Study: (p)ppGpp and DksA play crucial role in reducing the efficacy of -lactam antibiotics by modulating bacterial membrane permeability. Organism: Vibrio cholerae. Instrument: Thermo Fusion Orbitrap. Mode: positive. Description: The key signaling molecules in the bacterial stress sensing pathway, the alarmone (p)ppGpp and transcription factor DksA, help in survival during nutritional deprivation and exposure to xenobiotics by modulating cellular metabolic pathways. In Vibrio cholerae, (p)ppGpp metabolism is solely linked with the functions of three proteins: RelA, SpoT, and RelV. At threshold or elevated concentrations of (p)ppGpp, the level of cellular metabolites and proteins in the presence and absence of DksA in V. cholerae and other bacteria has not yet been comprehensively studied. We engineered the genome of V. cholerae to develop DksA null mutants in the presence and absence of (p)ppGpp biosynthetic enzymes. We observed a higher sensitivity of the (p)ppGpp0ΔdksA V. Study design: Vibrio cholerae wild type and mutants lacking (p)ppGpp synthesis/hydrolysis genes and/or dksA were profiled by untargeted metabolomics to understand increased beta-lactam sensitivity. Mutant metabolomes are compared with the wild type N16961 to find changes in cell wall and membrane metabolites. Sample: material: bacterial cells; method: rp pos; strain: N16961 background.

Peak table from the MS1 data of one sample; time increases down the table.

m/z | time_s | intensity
209.115 | 554 | 4.7e4
243.195 | 554 | 3.4e4
225.110 | 554 | 3.2e4
305.136 | 554 | 2.5e4
187.133 | 554 | 1.8e4
489.231 | 556 | 4.7e4
151.112 | 556 | 4.1e4
279.093 | 556 | 3.0e4
185.096 | 556 | 2.5e4
121.101 | 556 | 2.0e4
299.124 | 556 | 1.9e4
227.164 | 556 | 1.2e4
175.985 | 556 | 1.2e4
185.081 | 556 | 1.1e4
353.266 | 556 | 1.0e4
229.180 | 556 | 1.0e4
165.091 | 556 | 9.1e3
175.133 | 556 | 8.5e3
149.133 | 556 | 7.7e3
320.316 | 556 | 7.1e3
261.146 | 558 | 5.2e4
135.081 | 558 | 4.3e4
249.149 | 558 | 3.6e4
241.180 | 558 | 1.4e4
174.128 | 558 | 1.1e4
221.117 | 558 | 1.0e4
161.096 | 558 | 9.3e3
505.254 | 558 | 8.9e3
478.368 | 558 | 8.3e3
245.115 | 559 | 3.7e4
150.113 | 559 | 3.7e4
183.138 | 559 | 1.8e4
207.138 | 559 | 1.7e4
504.306 | 559 | 1.2e4
333.168 | 559 | 7.7e3
177.127 | 561 | 3.9e4
205.122 | 561 | 2.6e4
263.164 | 561 | 1.6e4
227.104 | 561 | 1.4e4
256.264 | 563 | 4.3e4
267.159 | 563 | 3.8e4
177.007 | 563 | 8.3e3
167.143 | 565 | 1.8e4
105.040 | 565 | 1.0e4
467.159 | 566 | 2.4e4
172.170 | 566 | 2.0e4
214.253 | 568 | 3.6e4
257.115 | 570 | 4.9e4
235.133 | 570 | 4.5e4
87.044 | 570 | 4.0e4
115.112 | 570 | 3.6e4
165.127 | 570 | 3.0e4
263.056 | 570 | 1.9e4
263.125 | 572 | 2.5e4
341.316 | 572 | 2.4e4
505.254 | 572 | 2.0e4
319.284 | 572 | 1.2e4
353.266 | 572 | 1.1e4
239.104 | 573 | 5.0e4
157.084 | 573 | 3.3e4
162.991 | 573 | 2.4e4
219.138 | 573 | 2.1e4
147.120 | 573 | 1.8e4
303.289 | 573 | 1.7e4
194.118 | 573 | 1.7e4
214.113 | 573 | 1.7e4
277.072 | 573 | 1.5e4
208.154 | 573 | 1.4e4
478.368 | 573 | 1.3e4
457.350 | 573 | 1.2e4
379.282 | 575 | 4.7e4
255.059 | 575 | 3.0e4
249.149 | 575 | 2.7e4
237.185 | 575 | 2.6e4
193.122 | 575 | 2.4e4
325.271 | 575 | 2.3e4
393.297 | 575 | 1.4e4
199.094 | 575 | 1.2e4
197.115 | 575 | 1.1e4
173.985 | 575 | 9.1e3
307.191 | 577 | 2.2e4
141.091 | 577 | 1.8e4
215.164 | 577 | 1.6e4
154.956 | 577 | 1.4e4
133.086 | 577 | 9.7e3
135.081 | 579 | 4.1e4
239.125 | 579 | 1.6e4
299.258 | 579 | 9.4e3
528.296 | 581 | 4.8e4
527.312 | 581 | 4.4e4
926.708 | 581 | 4.2e4
237.149 | 581 | 4.1e4
347.184 | 581 | 2.2e4
186.185 | 581 | 2.0e4
207.138 | 582 | 2.2e4
167.070 | 582 | 2.1e4
735.474 | 582 | 1.4e4
816.447 | 582 | 1.0e4
162.974 | 584 | 1.1e4
390.358 | 586 | 4.4e4
